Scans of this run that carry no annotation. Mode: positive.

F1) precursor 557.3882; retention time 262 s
159.071 : 72, 185.090 : 54, 270.188 : 987, 271.193 : 117, 272.203 : 1000, 273.208 : 122, 284.204 : 60, 286.181 : 738,
287.187 : 141, 288.198 : 685

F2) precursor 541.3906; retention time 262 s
172.077 : 44, 185.090 : 25, 186.097 : 32, 270.188 : 1000, 271.191 : 153, 272.203 : 728, 273.210 : 99, 286.170 : 48,
288.198 : 40, 353.016 : 24

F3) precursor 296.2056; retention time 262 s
88.077 : 237, 144.049 : 177, 159.069 : 1000, 160.071 : 237, 172.075 : 816, 176.071 : 172, 184.081 : 408, 185.086 : 189,
210.091 : 574, 296.207 : 586

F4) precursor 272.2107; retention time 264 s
159.071 : 1000, 160.075 : 96, 168.083 : 88, 172.078 : 510, 173.081 : 106, 184.079 : 754, 185.085 : 336, 186.091 : 131,
198.096 : 46, 270.189 : 886

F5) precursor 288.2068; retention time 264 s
158.062 : 154, 159.071 : 1000, 160.075 : 107, 162.057 : 259, 172.078 : 328, 175.065 : 214, 184.078 : 223, 186.091 : 233,
198.094 : 249, 286.183 : 559

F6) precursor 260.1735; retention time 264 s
146.063 : 70, 147.069 : 124, 175.065 : 1000, 176.074 : 202, 186.057 : 189, 187.063 : 79, 188.073 : 200, 189.075 : 50,
202.089 : 59, 258.152 : 140

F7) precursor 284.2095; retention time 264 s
158.063 : 257, 159.069 : 500, 160.076 : 183, 172.079 : 398, 175.064 : 292, 183.071 : 242, 184.078 : 943, 185.085 : 208,
186.060 : 407, 198.094 : 1000

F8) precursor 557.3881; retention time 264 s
270.187 : 958, 271.193 : 170, 272.204 : 899, 273.209 : 184, 284.202 : 87, 286.184 : 423, 287.181 : 51, 288.199 : 1000,
289.207 : 97, 300.199 : 46

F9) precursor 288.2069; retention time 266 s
158.062 : 200, 159.070 : 1000, 162.057 : 201, 172.078 : 350, 175.064 : 152, 183.071 : 107, 184.077 : 462, 186.091 : 211,
198.094 : 405, 286.184 : 715

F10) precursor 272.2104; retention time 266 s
159.070 : 857, 160.074 : 106, 172.078 : 448, 173.084 : 107, 175.064 : 89, 184.079 : 576, 185.085 : 295, 186.090 : 129,
198.093 : 63, 270.189 : 1000

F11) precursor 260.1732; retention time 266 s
119.075 : 76, 146.064 : 203, 147.070 : 160, 159.076 : 81, 174.054 : 106, 175.064 : 1000, 176.068 : 194, 186.059 : 218,
188.075 : 108, 258.153 : 96

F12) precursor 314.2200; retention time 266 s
158.061 : 287, 159.069 : 594, 160.074 : 429, 162.060 : 469, 172.079 : 1000, 175.060 : 674, 184.078 : 886, 188.070 : 559,
200.071 : 252, 212.112 : 236

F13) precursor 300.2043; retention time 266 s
158.062 : 89, 159.069 : 592, 172.079 : 597, 173.085 : 100, 174.061 : 116, 186.089 : 94, 188.073 : 78, 198.090 : 134,
298.220 : 1000, 300.204 : 252

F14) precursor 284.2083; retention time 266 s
158.062 : 240, 159.069 : 420, 162.056 : 167, 172.077 : 265, 183.069 : 296, 184.078 : 804, 185.084 : 230, 186.062 : 180,
198.093 : 1000, 212.108 : 135

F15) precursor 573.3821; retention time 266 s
162.050 : 14, 163.060 : 14, 198.091 : 27, 286.182 : 1000, 287.184 : 146, 288.198 : 643, 289.198 : 65, 298.221 : 17,
300.189 : 26, 462.109 : 13

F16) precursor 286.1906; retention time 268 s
158.062 : 289, 159.070 : 1000, 162.056 : 274, 172.077 : 375, 175.064 : 236, 183.070 : 260, 184.077 : 776, 185.084 : 215,
186.087 : 264, 198.093 : 982

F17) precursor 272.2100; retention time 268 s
159.070 : 771, 160.073 : 93, 168.083 : 59, 172.077 : 464, 173.082 : 106, 175.063 : 101, 184.077 : 637, 185.084 : 343,
186.089 : 129, 270.187 : 1000

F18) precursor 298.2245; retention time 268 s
158.059 : 236, 159.070 : 945, 160.074 : 123, 172.079 : 1000, 173.082 : 230, 184.079 : 286, 185.088 : 114, 198.090 : 146,
200.107 : 96, 296.203 : 295

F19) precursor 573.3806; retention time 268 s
159.066 : 23, 163.059 : 17, 184.077 : 17, 284.191 : 19, 285.208 : 18, 286.181 : 1000, 287.185 : 152, 288.197 : 525,
289.200 : 46, 300.196 : 19

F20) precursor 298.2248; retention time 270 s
158.062 : 121, 159.069 : 1000, 160.074 : 280, 172.077 : 970, 173.082 : 237, 175.062 : 125, 183.067 : 170, 184.073 : 215,
198.089 : 252, 296.207 : 301

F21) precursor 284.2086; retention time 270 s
158.059 : 349, 159.069 : 752, 162.054 : 224, 172.076 : 470, 175.062 : 316, 183.069 : 229, 184.076 : 822, 185.083 : 192,
198.091 : 1000, 199.098 : 207

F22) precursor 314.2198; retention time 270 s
159.070 : 842, 160.076 : 604, 172.077 : 1000, 175.060 : 513, 184.076 : 727, 186.092 : 361, 188.075 : 460, 198.091 : 422,
212.104 : 220, 296.198 : 340

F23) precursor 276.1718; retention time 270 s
146.063 : 33, 147.070 : 76, 160.073 : 42, 175.064 : 329, 176.070 : 93, 188.074 : 118, 189.076 : 42, 202.084 : 30,
273.207 : 143, 274.185 : 1000

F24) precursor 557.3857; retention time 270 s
270.185 : 1000, 271.191 : 112, 272.200 : 364, 273.205 : 55, 284.201 : 89, 285.201 : 96, 286.182 : 142, 287.187 : 54,
288.196 : 459, 289.198 : 97

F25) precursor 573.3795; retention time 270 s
159.074 : 85, 272.201 : 230, 273.204 : 92, 284.202 : 246, 286.181 : 226, 288.199 : 1000, 289.196 : 182, 298.217 : 127,
300.199 : 219, 314.228 : 68

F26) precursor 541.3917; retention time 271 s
159.066 : 10, 185.084 : 15, 270.187 : 1000, 271.188 : 158, 272.202 : 514, 273.204 : 91

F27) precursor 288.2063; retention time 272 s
147.069 : 91, 158.063 : 99, 159.069 : 1000, 162.056 : 272, 172.077 : 325, 175.064 : 469, 176.069 : 92, 186.089 : 284,
188.071 : 109, 286.184 : 201

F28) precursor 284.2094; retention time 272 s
158.064 : 99, 159.070 : 1000, 160.075 : 220, 172.076 : 267, 175.063 : 416, 184.077 : 179, 186.060 : 307, 188.070 : 163,
198.095 : 105, 200.102 : 96

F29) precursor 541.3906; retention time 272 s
270.187 : 646, 271.190 : 102, 272.203 : 1000, 273.205 : 110, 274.207 : 10

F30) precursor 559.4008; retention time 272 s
159.070 : 21, 270.188 : 295, 271.193 : 80, 272.201 : 1000, 273.206 : 127, 284.201 : 17, 286.187 : 13, 288.197 : 460,
289.198 : 118, 290.209 : 12

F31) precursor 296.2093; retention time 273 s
159.069 : 942, 160.075 : 165, 172.078 : 1000, 173.082 : 137, 184.073 : 100, 185.084 : 76, 186.094 : 115, 198.092 : 101,
199.095 : 61, 228.137 : 67

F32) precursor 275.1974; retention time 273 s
159.069 : 256, 160.073 : 162, 161.077 : 16, 172.077 : 141, 173.081 : 115, 174.085 : 20, 175.063 : 20, 186.090 : 15,
272.203 : 494, 273.207 : 1000

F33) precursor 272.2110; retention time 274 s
145.054 : 28, 158.060 : 23, 159.070 : 1000, 160.072 : 127, 172.077 : 544, 173.082 : 98, 184.077 : 242, 185.083 : 113,
186.088 : 55, 270.187 : 169

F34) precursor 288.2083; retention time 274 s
158.062 : 91, 159.070 : 1000, 160.073 : 94, 162.056 : 214, 172.077 : 256, 175.064 : 199, 186.092 : 221, 214.122 : 59,
270.186 : 55, 286.183 : 55

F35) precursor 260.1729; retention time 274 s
105.060 : 78, 146.067 : 67, 147.071 : 325, 162.064 : 61, 163.059 : 70, 175.064 : 1000, 176.065 : 220, 186.058 : 97,
188.071 : 312, 258.144 : 108

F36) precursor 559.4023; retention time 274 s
117.059 : 27, 270.185 : 166, 271.191 : 50, 272.202 : 1000, 273.202 : 301, 288.195 : 949, 289.201 : 211, 290.197 : 47,
303.763 : 28, 546.976 : 31

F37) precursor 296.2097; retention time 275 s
158.061 : 135, 159.068 : 986, 160.073 : 157, 172.077 : 1000, 173.080 : 260, 184.076 : 110, 185.085 : 97, 186.092 : 113,
198.091 : 119, 210.086 : 85

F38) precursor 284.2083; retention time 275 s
158.063 : 215, 159.069 : 883, 162.056 : 374, 172.075 : 390, 175.063 : 1000, 176.072 : 254, 184.075 : 269, 185.081 : 251,
186.060 : 782, 188.073 : 509

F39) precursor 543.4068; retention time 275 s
160.070 : 77, 238.093 : 79, 240.044 : 70, 255.204 : 88, 257.218 : 72, 272.096 : 95, 272.200 : 165, 288.196 : 1000,
289.197 : 247, 395.262 : 77

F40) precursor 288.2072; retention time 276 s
158.062 : 76, 159.071 : 1000, 160.073 : 80, 162.057 : 177, 172.078 : 214, 175.065 : 226, 176.070 : 52, 186.092 : 231,
188.073 : 53, 286.185 : 51

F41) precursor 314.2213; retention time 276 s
158.061 : 193, 159.068 : 1000, 160.075 : 275, 162.057 : 229, 172.079 : 641, 175.066 : 447, 184.078 : 761, 185.083 : 186,
196.076 : 205, 198.094 : 344

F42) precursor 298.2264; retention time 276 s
158.061 : 82, 159.069 : 821, 160.074 : 101, 172.077 : 1000, 173.082 : 130, 184.076 : 90, 196.075 : 49, 198.093 : 94,
210.093 : 46, 296.203 : 119

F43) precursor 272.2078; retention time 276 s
146.060 : 236, 159.069 : 992, 160.075 : 183, 172.076 : 752, 173.087 : 185, 175.061 : 326, 184.077 : 615, 185.083 : 449,
186.061 : 414, 270.189 : 1000

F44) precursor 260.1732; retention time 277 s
133.053 : 115, 145.099 : 68, 146.060 : 204, 159.065 : 157, 175.064 : 1000, 176.065 : 120, 188.065 : 134, 215.092 : 77,
235.885 : 84, 258.151 : 99

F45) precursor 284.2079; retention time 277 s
146.062 : 392, 147.066 : 203, 159.069 : 517, 172.076 : 212, 174.058 : 198, 175.063 : 1000, 184.076 : 184, 186.058 : 788,
188.071 : 322, 202.090 : 183

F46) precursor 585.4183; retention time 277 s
129.054 : 43, 286.256 : 43, 288.196 : 785, 289.207 : 103, 296.200 : 124, 298.218 : 1000, 299.222 : 267, 300.205 : 35,
301.199 : 36, 302.177 : 37

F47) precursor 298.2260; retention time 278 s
158.061 : 49, 159.069 : 750, 160.073 : 145, 172.077 : 1000, 173.083 : 155, 184.078 : 80, 186.091 : 72, 198.092 : 70,
210.091 : 34, 296.203 : 153

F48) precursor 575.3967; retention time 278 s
159.069 : 22, 162.060 : 20, 169.063 : 13, 286.181 : 108, 287.183 : 13, 288.197 : 1000, 289.201 : 151, 290.197 : 20,
314.217 : 22, 346.875 : 18

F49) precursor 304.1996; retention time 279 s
146.060 : 157, 159.069 : 172, 162.060 : 197, 175.063 : 1000, 176.064 : 204, 188.072 : 229, 191.051 : 149, 202.057 : 169,
203.087 : 154, 302.202 : 930

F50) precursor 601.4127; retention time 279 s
159.071 : 64, 185.081 : 46, 288.194 : 303, 289.203 : 57, 298.223 : 43, 312.196 : 83, 314.212 : 1000, 315.215 : 222,
316.221 : 117, 362.952 : 42

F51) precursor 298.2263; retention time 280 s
145.055 : 65, 159.069 : 711, 160.075 : 115, 172.077 : 1000, 173.084 : 167, 184.076 : 109, 198.090 : 78, 210.097 : 57,
212.109 : 60, 296.199 : 188

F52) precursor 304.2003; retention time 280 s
159.070 : 163, 162.052 : 111, 172.075 : 97, 175.062 : 1000, 176.068 : 272, 186.097 : 132, 189.074 : 113, 202.082 : 225,
301.198 : 233, 302.206 : 641

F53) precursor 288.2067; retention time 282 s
146.061 : 131, 147.070 : 128, 159.068 : 68, 175.065 : 1000, 176.068 : 109, 186.057 : 381, 187.061 : 61, 188.073 : 271,
189.078 : 69, 286.185 : 449

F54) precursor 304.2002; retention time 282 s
129.054 : 73, 147.066 : 304, 159.071 : 237, 172.079 : 100, 175.063 : 1000, 188.071 : 77, 189.080 : 76, 202.083 : 107,
214.094 : 120, 302.215 : 840

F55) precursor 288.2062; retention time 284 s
146.062 : 141, 147.069 : 118, 175.066 : 1000, 176.069 : 93, 186.058 : 330, 187.059 : 35, 188.072 : 184, 189.076 : 71,
202.088 : 61, 286.185 : 422

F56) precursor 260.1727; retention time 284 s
146.061 : 340, 147.069 : 125, 148.078 : 77, 172.073 : 113, 174.069 : 85, 175.063 : 1000, 176.070 : 239, 186.090 : 231,
188.071 : 291, 258.159 : 223

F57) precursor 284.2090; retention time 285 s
146.061 : 132, 172.078 : 72, 174.059 : 76, 175.064 : 383, 184.076 : 108, 185.083 : 102, 186.057 : 1000, 188.072 : 107,
200.071 : 134, 202.087 : 99

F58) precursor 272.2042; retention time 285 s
146.055 : 72, 147.067 : 80, 159.072 : 187, 172.081 : 264, 175.068 : 101, 184.075 : 185, 186.069 : 87, 188.072 : 72,
270.189 : 219, 272.201 : 1000

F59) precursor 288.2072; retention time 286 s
146.062 : 88, 147.069 : 106, 174.054 : 25, 175.066 : 1000, 176.069 : 114, 186.057 : 135, 188.073 : 252, 189.078 : 55,
202.087 : 46, 286.185 : 141

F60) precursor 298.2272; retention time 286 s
145.054 : 39, 159.069 : 739, 160.074 : 107, 172.078 : 1000, 173.083 : 168, 184.078 : 94, 185.082 : 60, 186.093 : 69,
198.093 : 79, 296.200 : 67

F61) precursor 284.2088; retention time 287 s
146.061 : 173, 159.069 : 90, 172.078 : 66, 174.058 : 69, 175.063 : 320, 184.077 : 89, 186.057 : 1000, 187.063 : 79,
188.072 : 181, 200.074 : 116

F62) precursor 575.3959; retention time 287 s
286.183 : 101, 287.186 : 21, 288.198 : 1000, 289.201 : 196, 290.202 : 23

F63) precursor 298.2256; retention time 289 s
146.059 : 184, 159.069 : 1000, 172.076 : 903, 173.080 : 224, 174.057 : 195, 175.065 : 425, 176.071 : 202, 184.076 : 262,
210.092 : 348, 296.204 : 543

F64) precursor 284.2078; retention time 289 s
146.060 : 151, 159.069 : 96, 174.055 : 142, 175.065 : 306, 184.076 : 193, 185.085 : 79, 186.057 : 1000, 188.072 : 174,
200.071 : 134, 202.088 : 85

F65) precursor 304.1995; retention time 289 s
147.073 : 90, 159.069 : 257, 162.056 : 80, 174.056 : 125, 175.064 : 1000, 176.069 : 114, 188.073 : 189, 202.091 : 101,
301.207 : 92, 302.210 : 748

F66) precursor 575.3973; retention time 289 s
172.119 : 65, 284.195 : 49, 286.183 : 353, 287.196 : 50, 288.196 : 1000, 289.200 : 202, 290.210 : 43, 314.212 : 66,
315.224 : 83, 439.776 : 43

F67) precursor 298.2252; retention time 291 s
146.060 : 244, 159.069 : 1000, 160.073 : 191, 172.079 : 791, 175.061 : 275, 184.077 : 480, 185.082 : 443, 198.093 : 201,
210.094 : 173, 296.202 : 420

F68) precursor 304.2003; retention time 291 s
147.067 : 96, 159.069 : 181, 172.073 : 108, 175.063 : 771, 176.067 : 145, 188.071 : 180, 202.085 : 114, 286.186 : 72,
301.231 : 78, 302.212 : 1000

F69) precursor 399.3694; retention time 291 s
139.142 : 37, 242.152 : 48, 286.174 : 52, 288.199 : 42, 289.157 : 35, 296.293 : 1000, 297.302 : 187, 311.230 : 45,
357.159 : 40, 363.292 : 94

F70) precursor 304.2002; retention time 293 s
159.067 : 289, 160.076 : 82, 162.062 : 66, 172.075 : 68, 173.084 : 75, 175.064 : 561, 176.062 : 80, 188.069 : 131,
301.233 : 131, 302.213 : 1000

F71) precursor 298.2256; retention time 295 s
159.070 : 863, 168.084 : 104, 172.077 : 691, 184.078 : 1000, 185.085 : 490, 186.089 : 235, 198.093 : 192, 199.101 : 108,
212.103 : 94, 296.205 : 206

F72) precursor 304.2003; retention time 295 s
159.070 : 381, 172.080 : 124, 173.077 : 81, 175.064 : 413, 184.078 : 116, 188.071 : 92, 202.093 : 180, 230.120 : 87,
301.241 : 323, 302.217 : 1000

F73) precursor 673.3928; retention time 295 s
136.122 : 66, 315.108 : 409, 316.108 : 87, 357.197 : 113, 381.264 : 854, 427.228 : 69, 503.247 : 449, 527.323 : 211,
670.392 : 71, 673.383 : 1000

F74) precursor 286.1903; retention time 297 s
146.062 : 137, 147.070 : 59, 174.059 : 63, 175.064 : 379, 176.070 : 52, 186.058 : 1000, 187.061 : 82, 188.073 : 153,
200.076 : 85, 202.088 : 83

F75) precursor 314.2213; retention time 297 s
146.061 : 310, 159.070 : 430, 172.077 : 195, 174.055 : 249, 175.064 : 1000, 184.079 : 187, 188.072 : 652, 189.078 : 151,
198.092 : 161, 312.227 : 206

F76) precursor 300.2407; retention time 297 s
159.070 : 444, 160.076 : 40, 168.081 : 104, 172.077 : 276, 173.083 : 59, 184.077 : 534, 185.084 : 326, 186.089 : 100,
198.092 : 34, 298.221 : 1000

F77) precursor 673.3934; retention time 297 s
211.133 : 330, 286.190 : 90, 315.105 : 741, 316.108 : 234, 333.124 : 159, 357.195 : 171, 381.262 : 1000, 382.272 : 307,
503.255 : 426, 527.317 : 522

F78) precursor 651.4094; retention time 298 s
85.028 : 82, 111.117 : 79, 129.057 : 67, 135.120 : 273, 153.130 : 1000, 154.131 : 139, 171.067 : 116, 171.140 : 955,
189.147 : 233, 239.096 : 102

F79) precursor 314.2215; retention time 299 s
146.061 : 345, 159.069 : 478, 172.078 : 261, 174.059 : 225, 175.064 : 1000, 184.076 : 281, 188.073 : 478, 189.076 : 166,
198.092 : 294, 312.228 : 203

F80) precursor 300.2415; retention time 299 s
159.070 : 520, 160.074 : 47, 168.082 : 47, 172.077 : 332, 173.085 : 52, 184.077 : 400, 185.084 : 202, 186.090 : 103,
198.090 : 40, 298.219 : 1000

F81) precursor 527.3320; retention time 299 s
111.123 : 130, 169.047 : 256, 203.021 : 172, 211.132 : 885, 260.166 : 126, 357.188 : 775, 358.192 : 279, 359.778 : 164,
381.259 : 1000, 382.254 : 168

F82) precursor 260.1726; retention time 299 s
146.060 : 831, 147.069 : 274, 158.060 : 363, 159.063 : 310, 162.052 : 265, 175.061 : 1000, 176.066 : 274, 188.083 : 354,
189.083 : 336, 200.143 : 230

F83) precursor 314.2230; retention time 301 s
146.062 : 275, 147.069 : 130, 159.070 : 426, 172.077 : 231, 174.056 : 182, 175.064 : 1000, 176.071 : 139, 184.077 : 145,
188.071 : 421, 312.231 : 285

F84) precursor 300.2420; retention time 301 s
159.068 : 467, 160.073 : 68, 168.079 : 74, 172.078 : 455, 173.083 : 85, 184.076 : 477, 185.085 : 184, 186.089 : 103,
198.093 : 48, 298.218 : 1000

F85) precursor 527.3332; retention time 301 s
187.060 : 103, 198.092 : 97, 201.018 : 97, 211.133 : 713, 242.148 : 100, 298.212 : 106, 357.185 : 1000, 381.261 : 701,
382.268 : 158, 399.314 : 141

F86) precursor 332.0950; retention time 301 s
137.007 : 250, 169.080 : 346, 175.065 : 153, 187.052 : 98, 189.080 : 108, 196.088 : 1000, 213.049 : 558, 305.064 : 141,
329.226 : 218, 330.209 : 196

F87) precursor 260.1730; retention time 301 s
88.977 : 237, 133.052 : 172, 146.060 : 158, 159.072 : 586, 162.067 : 192, 174.059 : 153, 175.065 : 1000, 177.070 : 158,
200.070 : 143, 258.144 : 187

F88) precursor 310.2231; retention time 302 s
146.061 : 133, 159.068 : 1000, 160.072 : 137, 172.077 : 684, 173.082 : 174, 184.078 : 249, 186.083 : 173, 188.071 : 205,
198.089 : 213, 200.107 : 132

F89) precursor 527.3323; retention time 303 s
169.047 : 92, 169.113 : 100, 184.882 : 102, 188.068 : 114, 211.134 : 685, 270.187 : 155, 314.213 : 134, 357.190 : 1000,
381.259 : 997, 382.259 : 296

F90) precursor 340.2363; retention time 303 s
158.063 : 592, 159.069 : 667, 172.076 : 567, 184.075 : 400, 196.076 : 750, 198.090 : 650, 214.080 : 492, 238.128 : 1000,
252.134 : 450, 320.896 : 442

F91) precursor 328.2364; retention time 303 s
158.065 : 128, 159.068 : 386, 162.056 : 153, 172.077 : 716, 173.086 : 133, 175.063 : 230, 176.073 : 315, 198.092 : 128,
202.090 : 133, 326.248 : 1000

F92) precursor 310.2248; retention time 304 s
146.061 : 394, 159.069 : 840, 172.076 : 1000, 175.064 : 327, 183.065 : 339, 185.083 : 466, 188.073 : 574, 198.095 : 295,
210.091 : 315, 214.121 : 283

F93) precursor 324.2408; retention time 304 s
146.058 : 306, 159.070 : 727, 160.079 : 412, 172.079 : 1000, 173.090 : 375, 178.037 : 333, 184.077 : 713, 186.093 : 315,
198.094 : 912, 199.100 : 426

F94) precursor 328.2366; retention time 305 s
158.057 : 76, 159.070 : 458, 162.054 : 136, 172.078 : 671, 173.081 : 102, 174.058 : 87, 175.064 : 168, 188.074 : 67,
310.219 : 122, 326.247 : 1000

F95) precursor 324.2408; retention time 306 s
146.058 : 282, 159.071 : 703, 160.077 : 259, 172.078 : 1000, 178.035 : 558, 184.077 : 541, 185.084 : 373, 186.092 : 151,
198.093 : 635, 199.100 : 359

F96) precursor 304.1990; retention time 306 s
159.068 : 137, 160.073 : 106, 173.081 : 35, 175.065 : 175, 176.068 : 38, 188.076 : 51, 202.087 : 41, 214.085 : 73,
301.236 : 1000, 302.233 : 263

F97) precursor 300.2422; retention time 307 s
159.070 : 903, 160.073 : 99, 168.080 : 55, 172.078 : 599, 173.082 : 127, 184.077 : 501, 185.084 : 294, 186.092 : 122,
198.092 : 48, 298.219 : 1000

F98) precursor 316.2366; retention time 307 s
146.060 : 121, 158.064 : 108, 159.070 : 991, 160.071 : 155, 162.057 : 179, 172.079 : 195, 175.063 : 309, 186.089 : 167,
188.072 : 222, 314.213 : 1000

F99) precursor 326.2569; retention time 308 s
159.070 : 443, 160.077 : 173, 172.077 : 912, 173.085 : 168, 183.070 : 107, 184.077 : 338, 186.089 : 141, 198.093 : 535,
199.098 : 180, 324.233 : 1000

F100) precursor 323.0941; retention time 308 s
120.046 : 349, 146.059 : 804, 159.067 : 639, 160.076 : 440, 172.077 : 839, 178.033 : 607, 184.076 : 525, 185.084 : 422,
198.093 : 1000, 199.102 : 399

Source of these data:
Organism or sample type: Pseudomonas aeruginosa
Acquired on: microTOF LC
Extract: ethyl acetate/methanol
Genotype: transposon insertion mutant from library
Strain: PA14
Title: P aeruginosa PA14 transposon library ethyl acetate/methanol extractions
